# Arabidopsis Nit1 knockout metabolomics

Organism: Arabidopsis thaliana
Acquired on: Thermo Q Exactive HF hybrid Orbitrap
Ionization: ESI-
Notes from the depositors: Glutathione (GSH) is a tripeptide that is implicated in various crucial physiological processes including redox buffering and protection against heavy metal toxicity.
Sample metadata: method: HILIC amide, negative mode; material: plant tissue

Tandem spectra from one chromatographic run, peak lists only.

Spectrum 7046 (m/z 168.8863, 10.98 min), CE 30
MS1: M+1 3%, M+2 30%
	(61.987 9%)
	(122.893 100%)

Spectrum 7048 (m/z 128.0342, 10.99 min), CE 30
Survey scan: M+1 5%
	(52.403 3%)
	(56.758 3%)
	(85.165 2%)
	(90.190 3%)
	(91.647 2%)
	(99.088 3%)
	(121.147 3%)
	(128.034 100%)

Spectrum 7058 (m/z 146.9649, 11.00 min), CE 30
	(61.987 100%)

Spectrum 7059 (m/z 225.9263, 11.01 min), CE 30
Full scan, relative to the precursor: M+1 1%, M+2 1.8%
	(61.987 100%)
	(225.926 60%)

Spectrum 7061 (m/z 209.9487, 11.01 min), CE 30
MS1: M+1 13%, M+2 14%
	(61.987 100%)
	(209.949 66%)

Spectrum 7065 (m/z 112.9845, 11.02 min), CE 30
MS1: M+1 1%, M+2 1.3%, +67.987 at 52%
	(53.702 80%)
	(62.194 85%)
	(82.123 76%)
	(85.028 100%)

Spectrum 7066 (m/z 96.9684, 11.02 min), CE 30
	(78.958 100%)
	(96.968 14%)

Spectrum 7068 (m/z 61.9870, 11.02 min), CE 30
	(61.987 100%)

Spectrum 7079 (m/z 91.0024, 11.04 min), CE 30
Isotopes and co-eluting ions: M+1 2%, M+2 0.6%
	(52.739 89%)
	(61.849 100%)

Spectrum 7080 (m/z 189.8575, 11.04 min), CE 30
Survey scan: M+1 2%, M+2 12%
	(61.987 14%)
	(143.864 100%)
	(161.875 48%)
	(189.858 15%)

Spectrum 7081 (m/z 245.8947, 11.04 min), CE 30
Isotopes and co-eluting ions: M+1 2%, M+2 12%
	(61.987 100%)
	(199.901 38%)
	(245.895 42%)

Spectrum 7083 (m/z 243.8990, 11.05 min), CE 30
	(61.987 100%)
	(103.919 4%)
	(197.906 48%)
	(215.920 6%)
	(243.899 48%)

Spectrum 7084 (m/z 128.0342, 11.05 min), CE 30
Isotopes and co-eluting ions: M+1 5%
	(50.583 3%)
	(63.204 3%)
	(64.880 3%)
	(65.566 3%)
	(73.557 3%)
	(102.037 3%)
	(128.034 100%)

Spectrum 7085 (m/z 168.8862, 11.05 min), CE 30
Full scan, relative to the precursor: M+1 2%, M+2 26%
	(61.987 9%)
	(122.893 100%)

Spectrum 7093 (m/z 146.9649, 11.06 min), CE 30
	(61.987 100%)

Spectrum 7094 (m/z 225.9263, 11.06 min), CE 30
	(61.987 100%)
	(225.926 60%)

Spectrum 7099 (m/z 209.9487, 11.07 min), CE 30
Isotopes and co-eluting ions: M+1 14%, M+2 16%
	(61.987 100%)
	(209.949 74%)

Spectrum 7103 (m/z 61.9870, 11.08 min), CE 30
	(61.987 100%)

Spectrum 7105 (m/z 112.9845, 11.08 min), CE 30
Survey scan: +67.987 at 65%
	(57.648 78%)
	(59.639 81%)
	(62.649 85%)
	(68.994 100%)
	(73.094 85%)

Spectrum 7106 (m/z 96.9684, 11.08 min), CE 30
	(78.958 100%)
	(96.968 15%)

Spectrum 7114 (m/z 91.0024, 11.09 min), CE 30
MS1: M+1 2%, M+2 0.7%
	(66.901 100%)
	(83.777 100%)

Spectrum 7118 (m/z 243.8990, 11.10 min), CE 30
	(61.987 100%)
	(103.919 5%)
	(151.915 5%)
	(197.906 46%)
	(215.920 5%)
	(243.899 40%)

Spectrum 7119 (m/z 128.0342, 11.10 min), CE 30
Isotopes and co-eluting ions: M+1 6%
	(65.143 3%)
	(67.286 3%)
	(91.562 3%)
	(105.171 2%)
	(123.448 3%)
	(128.034 100%)

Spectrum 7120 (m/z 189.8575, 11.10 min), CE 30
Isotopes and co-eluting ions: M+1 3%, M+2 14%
	(61.987 17%)
	(143.864 100%)
	(161.875 49%)
	(189.858 16%)

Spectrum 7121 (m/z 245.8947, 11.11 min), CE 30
	(61.987 100%)
	(199.901 38%)
	(245.895 39%)

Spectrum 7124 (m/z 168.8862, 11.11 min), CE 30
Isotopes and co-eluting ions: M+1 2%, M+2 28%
	(61.987 9%)
	(122.893 100%)

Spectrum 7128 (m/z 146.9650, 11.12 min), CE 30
	(61.987 100%)

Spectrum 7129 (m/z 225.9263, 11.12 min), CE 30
	(61.987 100%)
	(225.926 57%)

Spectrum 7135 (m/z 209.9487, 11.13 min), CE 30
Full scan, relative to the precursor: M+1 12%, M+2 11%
	(61.987 100%)
	(209.949 75%)

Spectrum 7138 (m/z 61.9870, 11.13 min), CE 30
	(61.987 100%)

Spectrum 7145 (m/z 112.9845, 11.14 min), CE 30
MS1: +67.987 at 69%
	(51.752 73%)
	(52.409 60%)
	(64.461 74%)
	(68.995 100%)
	(72.719 73%)
	(73.544 66%)

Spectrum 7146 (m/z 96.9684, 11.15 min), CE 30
	(78.958 100%)
	(96.968 15%)

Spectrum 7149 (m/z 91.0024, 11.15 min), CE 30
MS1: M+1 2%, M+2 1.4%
	(51.145 87%)
	(56.374 75%)
	(72.562 100%)

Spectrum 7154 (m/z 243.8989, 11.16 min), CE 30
	(61.987 100%)
	(103.919 5%)
	(151.916 4%)
	(197.906 44%)
	(215.920 7%)
	(243.899 44%)

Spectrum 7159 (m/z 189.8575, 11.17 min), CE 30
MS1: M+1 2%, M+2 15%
	(61.987 14%)
	(143.864 100%)
	(161.875 50%)
	(189.858 15%)

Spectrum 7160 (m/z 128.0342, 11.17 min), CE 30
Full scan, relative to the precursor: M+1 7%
	(54.723 3%)
	(56.569 3%)
	(61.289 3%)
	(64.549 3%)
	(66.317 3%)
	(69.699 3%)
	(128.034 100%)

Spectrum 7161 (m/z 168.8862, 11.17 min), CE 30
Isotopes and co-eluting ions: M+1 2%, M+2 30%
	(61.987 9%)
	(122.893 100%)

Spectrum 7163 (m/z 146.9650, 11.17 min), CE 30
	(61.987 100%)

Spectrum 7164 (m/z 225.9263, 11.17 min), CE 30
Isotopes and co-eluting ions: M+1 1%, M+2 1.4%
	(61.987 100%)
	(225.926 60%)

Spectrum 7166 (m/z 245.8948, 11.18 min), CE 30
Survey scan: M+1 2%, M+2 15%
	(61.987 100%)
	(199.901 44%)
	(245.895 43%)

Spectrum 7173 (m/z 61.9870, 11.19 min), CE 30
	(61.987 100%)

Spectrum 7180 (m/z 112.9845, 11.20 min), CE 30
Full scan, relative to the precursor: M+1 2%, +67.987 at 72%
	(66.214 86%)
	(68.995 100%)
	(71.483 82%)

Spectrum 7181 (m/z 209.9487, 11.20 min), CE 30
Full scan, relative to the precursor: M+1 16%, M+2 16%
	(61.987 100%)
	(209.949 73%)

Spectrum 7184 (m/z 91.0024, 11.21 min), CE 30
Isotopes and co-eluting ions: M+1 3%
	(63.048 100%)
	(64.889 81%)
	(69.530 89%)
	(72.600 79%)

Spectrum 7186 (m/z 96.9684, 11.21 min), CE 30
	(78.958 100%)
	(96.968 13%)

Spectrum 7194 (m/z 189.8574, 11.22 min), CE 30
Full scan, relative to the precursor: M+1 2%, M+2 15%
	(61.987 15%)
	(143.864 100%)
	(161.875 52%)
	(189.857 14%)

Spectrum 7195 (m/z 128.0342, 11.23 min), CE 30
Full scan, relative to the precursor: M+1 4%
	(50.976 2%)
	(61.797 3%)
	(65.634 3%)
	(65.997 3%)
	(71.836 3%)
	(87.272 3%)
	(128.034 100%)

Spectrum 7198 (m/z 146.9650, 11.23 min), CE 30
	(61.987 100%)

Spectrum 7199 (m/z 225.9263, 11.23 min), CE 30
	(61.987 100%)
	(225.926 69%)

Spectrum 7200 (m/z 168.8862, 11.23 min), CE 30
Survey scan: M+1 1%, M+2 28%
	(61.987 9%)
	(122.893 100%)

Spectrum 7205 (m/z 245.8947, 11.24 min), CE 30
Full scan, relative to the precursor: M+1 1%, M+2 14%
	(61.987 100%)
	(199.901 45%)
	(245.895 42%)

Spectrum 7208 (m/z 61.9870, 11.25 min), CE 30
	(61.987 100%)

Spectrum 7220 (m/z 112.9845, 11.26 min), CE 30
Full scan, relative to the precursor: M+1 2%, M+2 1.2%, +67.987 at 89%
	(59.255 55%)
	(64.596 58%)
	(68.994 100%)
	(93.357 64%)

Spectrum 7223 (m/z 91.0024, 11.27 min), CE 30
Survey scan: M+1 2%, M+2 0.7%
	(63.593 90%)
	(65.811 100%)
	(66.806 82%)

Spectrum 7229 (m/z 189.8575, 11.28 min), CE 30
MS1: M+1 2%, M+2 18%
	(61.987 15%)
	(143.864 100%)
	(161.875 50%)
	(189.858 15%)

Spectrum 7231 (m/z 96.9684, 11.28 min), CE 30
	(78.958 100%)
	(96.968 15%)

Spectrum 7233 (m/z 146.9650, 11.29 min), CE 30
	(61.987 100%)

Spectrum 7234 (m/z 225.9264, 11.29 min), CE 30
	(61.987 100%)
	(225.926 56%)

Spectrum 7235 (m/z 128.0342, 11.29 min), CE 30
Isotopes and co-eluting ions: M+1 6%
	(104.889 3%)
	(128.034 100%)

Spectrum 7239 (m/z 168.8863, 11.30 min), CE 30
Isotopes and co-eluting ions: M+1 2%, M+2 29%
	(61.987 9%)
	(122.893 100%)
